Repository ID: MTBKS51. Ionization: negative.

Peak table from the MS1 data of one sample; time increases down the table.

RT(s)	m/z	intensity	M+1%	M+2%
871	197.853	7.9e0	-	-
872	485.280	2.8e1	-	-
872	421.229	2.0e1	-	-
873	159.877	7.1e0	-	-
874	200.861	2.7e1	-	-
874	102.936	1.6e1	-	-
874	234.821	1.2e1	-	-
874	481.334	6.4e0	-	-
874	172.835	2.8e1	-	-
875	112.986	1.9e1	-	-
875	168.842	1.7e1	-	-
875	137.007	1.9e1	-	-
875	406.270	1.0e1	-	-
876	815.497	2.9e1	-	-
876	144.923	2.9e1	-	-
876	113.924	1.7e1	-	-
876	183.016	8.1e0	-	-
876	174.831	1.3e1	-	-
876	123.901	1.1e1	-	-
877	114.938	1.6e1	-	-
877	655.426	3.8e1	-	-
877	199.851	3.6e1	-	-
877	137.010	1.5e1	-	-
877	326.181	8.1e0	-	-
878	655.415	3.8e1	-	-
878	200.857	3.3e1	-	-
878	102.936	1.9e1	-	-
878	308.754	8.6e0	-	-
879	128.930	9.1e0	-	-
879	683.462	4.1e0	-	-
879	170.837	2.6e1	-	-
879	321.215	1.0e1	-	-
879	184.863	8.3e0	-	-
880	174.867	2.3e1	-	-
881	485.281	2.1e1	-	-
882	118.927	1.3e1	-	-
883	135.897	1.0e1	-	-
883	112.983	1.7e1	-	-
883	123.902	1.0e1	-	-
884	815.495	3.4e1	-	-
884	326.194	1.0e1	-	-
884	216.858	1.8e1	-	-
884	102.931	1.5e1	-	-
884	118.906	1.1e1	-	-
885	815.519	2.6e1	-	-
885	125.901	1.0e1	-	-
886	170.839	2.5e1	-	-
886	136.894	3.4e1	15	-
887	485.281	2.7e1	-	-
887	118.922	1.4e1	-	-
888	443.303	1.0e1	-	-
888	114.936	2.2e1	-	-
888	102.939	1.9e1	-	-
889	714.186	1.0e1	-	-
889	708.460	1.0e1	-	-
890	125.927	3.1e1	-	-
890	293.184	2.9e1	-	-
891	141.929	5.1e0	-	-
892	170.833	2.4e1	-	-
892	120.901	9.8e0	-	-
892	169.888	8.1e0	-	-
892	232.834	4.1e0	-	-
893	118.928	1.5e1	-	-
893	137.010	1.2e1	-	-
893	153.876	5.6e0	-	-
894	135.899	1.1e1	-	-
895	707.556	5.1e0	-	-
895	136.889	3.6e1	-	-
897	201.854	1.2e1	-	-
898	926.262	8.1e0	-	-
898	101.932	2.6e1	-	-
898	421.228	2.2e1	-	-
899	114.936	3.0e1	-	-
899	170.833	2.0e1	-	-
899	805.632	8.1e0	-	-
901	169.873	1.2e1	-	-
901	283.786	9.9e0	-	-
901	118.930	1.8e1	-	-
901	135.896	1.3e1	-	-
903	308.753	1.8e1	-	-
904	125.931	3.5e1	-	-
905	406.265	2.2e1	-	-
905	276.791	1.6e1	-	-
905	705.437	1.5e1	-	-
905	817.496	1.3e1	-	-
905	374.714	1.2e1	-	-
906	112.986	2.5e1	-	-
906	406.274	2.5e1	40	-
906	170.834	1.5e1	-	-
906	135.889	1.1e1	-	-
906	114.932	2.9e1	-	-
906	421.233	2.1e1	-	-
906	172.834	1.7e1	-	-
906	123.903	1.3e1	-	-
907	263.166	1.5e1	-	-
907	925.230	1.4e1	-	-
907	713.181	1.6e1	-	-
907	132.902	7.9e0	-	-
908	293.178	3.3e1	-	-
909	297.780	8.1e0	-	-
909	956.364	6.6e0	-	-
909	681.432	2.0e1	-	-
910	101.934	3.1e1	-	-
910	184.863	2.1e1	-	-
910	421.223	2.0e1	-	-
910	118.925	3.3e1	-	-
910	170.828	9.4e0	-	-
911	125.904	8.9e0	-	-
911	260.801	6.1e0	-	-
911	739.450	1.1e1	-	-
912	190.858	8.4e0	-	-
912	290.783	1.7e1	-	-
912	714.181	1.4e1	-	-
913	174.863	3.1e1	-	-
913	390.707	1.7e1	-	-
913	135.892	1.3e1	-	-
913	465.320	1.4e1	-	-
914	113.927	3.7e1	-	-
914	276.784	1.9e1	-	-
914	396.255	1.4e1	-	-
914	326.189	1.3e1	-	-
914	172.868	1.1e1	-	-
915	485.282	2.6e1	-	-
915	208.827	2.5e1	-	-
915	293.180	3.5e1	-	-
915	374.715	1.9e1	-	-
915	102.937	1.8e1	-	-
916	135.898	1.7e1	-	-
916	123.907	1.4e1	-	-
916	316.780	1.3e1	-	-
917	816.497	2.4e1	-	-
917	705.459	1.7e1	-	-
917	300.777	9.1e0	-	-
917	109.943	7.1e0	-	-
918	118.929	2.2e1	-	-
918	217.856	1.9e1	-	-
918	102.931	1.8e1	-	-
918	114.937	3.4e1	-	-
918	101.934	3.1e1	-	-
918	310.749	1.9e1	-	-
918	710.521	7.1e0	-	-
919	201.856	2.6e1	-	-
919	197.857	1.8e1	-	-
919	241.800	9.1e0	-	-
920	637.150	1.0e1	-	-
920	174.864	2.7e1	-	-
920	208.824	2.5e1	-	-
920	458.324	1.1e1	-	-
920	132.901	5.5e0	-	-
922	787.537	8.1e0	-	-
922	274.790	3.0e1	-	-
922	741.463	1.8e1	-	-
922	185.865	9.1e0	-	-
923	485.288	3.0e1	-	-
923	299.779	1.8e1	-	-
924	136.893	3.4e1	-	-
924	789.183	7.1e0	-	-
924	258.795	6.9e0	-	-
924	213.864	5.1e0	-	-
924	184.867	2.5e1	-	-
924	275.788	1.5e1	-	-
924	176.859	1.4e1	-	-
925	125.932	3.6e1	-	-
925	383.700	1.5e1	-	-
926	208.821	2.2e1	-	-
926	390.694	9.7e0	-	-
927	118.930	2.0e1	-	-
927	925.210	1.6e1	-	-
928	123.903	1.3e1	-	-
929	276.792	2.3e1	-	-
929	531.111	8.8e0	-	-
929	325.183	3.8e1	-	-
929	274.791	3.5e1	-	-
929	395.261	2.2e1	-	-
929	283.791	2.1e1	-	-
929	691.536	2.0e1	-	-
930	217.855	2.0e1	-	-
930	628.438	1.4e1	-	-
930	505.202	7.1e0	-	-
931	712.524	1.3e1	-	-
931	465.322	2.3e1	-	-
931	483.347	1.0e1	-	-
932	796.520	4.0e1	-	-
932	1001.284	1.6e1	-	-
933	749.506	1.7e1	-	-
933	389.707	6.1e0	-	-
933	101.927	3.6e1	-	-
934	201.852	2.5e1	-	-
935	174.867	2.4e1	-	-
935	272.791	2.1e1	-	-
935	308.748	2.0e1	-	-
935	198.865	1.7e1	-	-
935	275.794	1.4e1	-	-
935	407.252	9.1e0	-	-
935	358.708	8.1e0	-	-
935	627.436	2.8e1	-	-
935	210.826	2.0e1	-	-
935	141.932	1.5e1	-	-
935	407.263	1.4e1	-	-
936	306.755	1.5e1	-	-
